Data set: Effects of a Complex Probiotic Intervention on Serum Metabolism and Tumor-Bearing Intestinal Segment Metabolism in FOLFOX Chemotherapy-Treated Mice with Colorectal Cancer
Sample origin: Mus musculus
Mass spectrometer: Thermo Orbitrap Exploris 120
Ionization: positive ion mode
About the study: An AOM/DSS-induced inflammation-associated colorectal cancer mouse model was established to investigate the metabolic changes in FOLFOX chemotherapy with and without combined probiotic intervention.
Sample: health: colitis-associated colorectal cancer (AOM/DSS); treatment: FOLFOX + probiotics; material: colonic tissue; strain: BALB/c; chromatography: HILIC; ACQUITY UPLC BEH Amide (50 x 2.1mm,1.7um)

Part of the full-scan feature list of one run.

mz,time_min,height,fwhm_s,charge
135.060,3.75,2.8e5,3,-
361.059,3.76,2.3e6,4,-
198.038,3.76,1.7e6,4,-
375.260,3.76,1.6e6,3,1
317.218,3.76,1.4e6,5,1
367.073,3.76,1.2e6,4,-
365.105,3.76,1.1e6,4,-
214.059,3.76,1.0e6,5,-
345.213,3.76,1.0e6,10,1
549.281,3.76,9.8e5,4,1
318.177,3.76,7.4e5,3,-
215.139,3.76,7.0e5,3,-
381.079,3.76,6.9e5,3,-
400.255,3.76,5.6e5,4,-
169.058,3.76,5.5e5,5,-
302.208,3.76,5.3e5,3,-
432.257,3.76,5.1e5,5,-
232.165,3.76,4.2e5,4,-
173.103,3.76,3.6e5,5,-
339.065,3.76,3.3e5,3,-
312.117,3.76,3.2e5,3,-
303.202,3.76,3.1e5,3,-
472.288,3.76,2.9e5,4,-
243.655,3.76,2.6e5,4,-
360.224,3.77,1.2e6,6,-
383.041,3.77,1.1e6,4,-
207.998,3.77,9.4e5,4,-
284.135,3.77,6.8e5,11,-
421.186,3.77,6.1e5,3,-
480.257,3.77,5.8e5,6,-
377.033,3.77,5.3e5,3,-
147.113,3.77,5.0e5,11,-
214.006,3.77,4.9e5,3,-
389.055,3.77,4.7e5,3,-
185.032,3.77,4.2e5,5,-
645.367,3.77,4.0e5,3,-
289.187,3.77,3.6e5,5,-
552.076,3.77,3.1e5,3,-
219.134,3.77,3.0e5,3,-
399.015,3.77,3.0e5,3,-
214.012,3.77,2.9e5,3,-
246.181,3.78,1.6e6,4,1
444.282,3.78,1.0e6,5,1
203.139,3.78,9.8e5,5,-
446.236,3.78,9.3e5,4,-
157.061,3.78,8.3e5,4,-
446.272,3.78,5.8e5,4,-
539.282,3.78,5.4e5,3,-
270.119,3.78,5.3e5,10,-
168.077,3.78,5.0e5,11,-
181.085,3.78,4.7e5,3,-
402.246,3.78,4.2e5,12,-
371.240,3.78,3.9e5,5,-
345.225,3.78,3.4e5,5,-
407.732,3.78,3.4e5,5,-
357.189,3.78,3.2e5,3,-
284.160,3.79,1.6e6,6,1
110.071,3.79,1.3e6,14,-
347.044,3.79,1.3e6,3,-
221.642,3.79,1.1e6,5,2
201.087,3.79,1.0e6,3,-
369.026,3.79,7.6e5,3,-
249.108,3.79,7.6e5,5,-
328.161,3.79,5.4e5,4,-
375.223,3.79,3.5e5,7,-
205.081,3.79,3.3e5,3,-
303.177,3.79,3.2e5,4,-
84.081,3.79,3.2e5,16,-
438.234,3.79,3.2e5,5,-
129.066,3.79,3.1e5,15,-
488.265,3.79,3.1e5,5,-
742.882,3.79,2.9e5,3,-
289.161,3.79,2.7e5,3,-
246.145,3.79,2.7e5,5,-
150.112,3.80,2.5e6,17,1
333.028,3.80,1.4e6,5,-
346.172,3.80,1.3e6,4,1
225.207,3.80,1.1e6,32,-
148.079,3.80,1.0e6,7,-
74.096,3.80,9.7e5,53,-
88.039,3.80,9.0e5,5,-
193.982,3.80,8.2e5,7,-
247.093,3.80,6.1e5,3,-
349.002,3.80,4.8e5,5,-
269.075,3.80,4.8e5,3,-
326.107,3.80,4.3e5,3,-
447.725,3.80,4.1e5,3,-
130.097,3.80,4.0e5,16,-
369.213,3.80,3.9e5,9,-
501.303,3.80,3.9e5,4,-
370.984,3.80,3.6e5,5,-
524.047,3.80,2.8e5,3,-
466.266,3.80,2.7e5,4,-
304.125,3.80,2.7e5,3,-
342.081,3.80,2.6e5,3,-
288.130,3.80,2.6e5,3,-
359.007,3.81,2.3e6,3,-
376.993,3.81,1.8e6,3,-
120.065,3.81,1.1e6,15,-
378.990,3.81,1.1e6,2,-
332.146,3.81,5.4e5,3,-
288.228,3.81,4.5e5,5,-
116.034,3.81,4.4e5,5,-
510.031,3.81,2.8e5,3,-
116.070,3.82,2.2e6,18,1
252.073,3.82,1.8e6,3,-
314.171,3.82,1.8e6,9,1
134.081,3.82,1.4e6,6,-
602.308,3.82,9.9e5,5,1
176.066,3.82,7.7e5,3,-
333.213,3.82,7.0e5,4,-
231.097,3.82,6.3e5,3,-
343.161,3.82,5.4e5,4,-
245.124,3.82,3.3e5,4,-
323.145,3.82,2.6e5,3,-
219.097,3.83,2.6e6,5,-
740.877,3.83,1.6e6,3,2
357.213,3.83,8.9e5,4,-
403.194,3.83,7.1e5,3,-
416.226,3.83,4.8e5,3,-
473.247,3.83,4.5e5,3,-
432.221,3.83,3.4e5,5,-
290.171,3.83,3.2e5,3,-
257.125,3.83,2.8e5,14,-
162.076,3.84,2.5e6,3,-
579.286,3.84,5.3e5,3,-
218.125,3.84,5.0e5,3,-
302.135,3.84,4.5e5,4,-
387.140,3.84,4.4e5,4,-
178.993,3.84,2.9e5,8,-
258.145,3.86,2.8e6,3,1
264.061,3.86,2.0e6,3,-
430.205,3.86,1.8e6,3,1
303.130,3.86,1.3e6,3,-
220.118,3.86,1.2e6,3,-
487.263,3.86,8.9e5,3,-
389.215,3.86,8.2e5,3,-
489.266,3.86,7.2e5,3,-
414.271,3.86,6.9e5,5,1
156.102,3.86,6.7e5,4,-
418.266,3.86,6.7e5,3,-
199.990,3.86,6.2e5,9,-
615.320,3.86,4.8e5,3,1
390.235,3.86,4.2e5,5,-
215.964,3.86,3.3e5,7,-
589.356,3.87,3.1e6,3,1
266.123,3.87,2.0e6,5,1
146.165,3.87,1.3e6,9,1
347.192,3.87,1.0e6,3,-
330.073,3.87,5.8e5,10,-
458.236,3.87,5.5e5,3,-
172.072,3.87,5.3e5,5,-
402.209,3.87,4.7e5,3,-
288.105,3.87,4.6e5,3,-
235.129,3.87,3.9e5,5,-
385.129,3.87,3.6e5,8,-
107.967,3.87,3.4e5,9,-
164.082,3.87,2.9e5,10,-
247.129,3.87,2.6e5,7,-
359.156,3.87,2.6e5,5,-
401.214,3.88,1.9e6,3,-
270.145,3.88,1.6e6,11,1
72.081,3.88,1.1e6,14,-
89.107,3.88,8.9e5,14,-
413.203,3.88,8.7e5,3,1
91.050,3.88,8.1e5,14,-
417.246,3.88,7.2e5,5,-
370.052,3.88,6.6e5,5,-
392.034,3.88,5.0e5,5,-
129.102,3.88,4.6e5,12,-
287.171,3.88,4.5e5,3,-
248.113,3.88,2.9e5,6,-
272.172,3.89,1.5e6,5,1
256.094,3.89,1.4e6,4,1
446.236,3.89,1.2e6,3,1
128.071,3.89,9.6e5,15,-
157.083,3.89,5.1e5,14,-
227.103,3.89,3.0e5,3,-
599.838,3.89,2.8e5,3,2
436.243,3.90,1.8e6,5,2
235.092,3.90,1.2e6,3,-
347.204,3.90,1.2e6,5,1
375.187,3.90,1.2e6,3,-
298.053,3.90,8.9e5,5,-
449.261,3.90,8.7e5,3,2
140.002,3.90,5.6e5,14,-
320.034,3.90,3.6e5,4,-
488.283,3.90,3.3e5,6,-
389.240,3.90,2.8e5,6,-
276.119,3.91,3.4e6,3,-
165.051,3.91,1.1e6,14,-
388.230,3.91,8.7e5,5,-
389.178,3.91,8.2e5,3,-
598.306,3.91,8.1e5,7,2
298.101,3.91,8.1e5,3,-
249.108,3.91,6.8e5,3,-
217.082,3.91,5.6e5,3,-
316.150,3.91,5.0e5,3,-
361.207,3.91,4.9e5,8,-
181.028,3.91,4.7e5,13,-
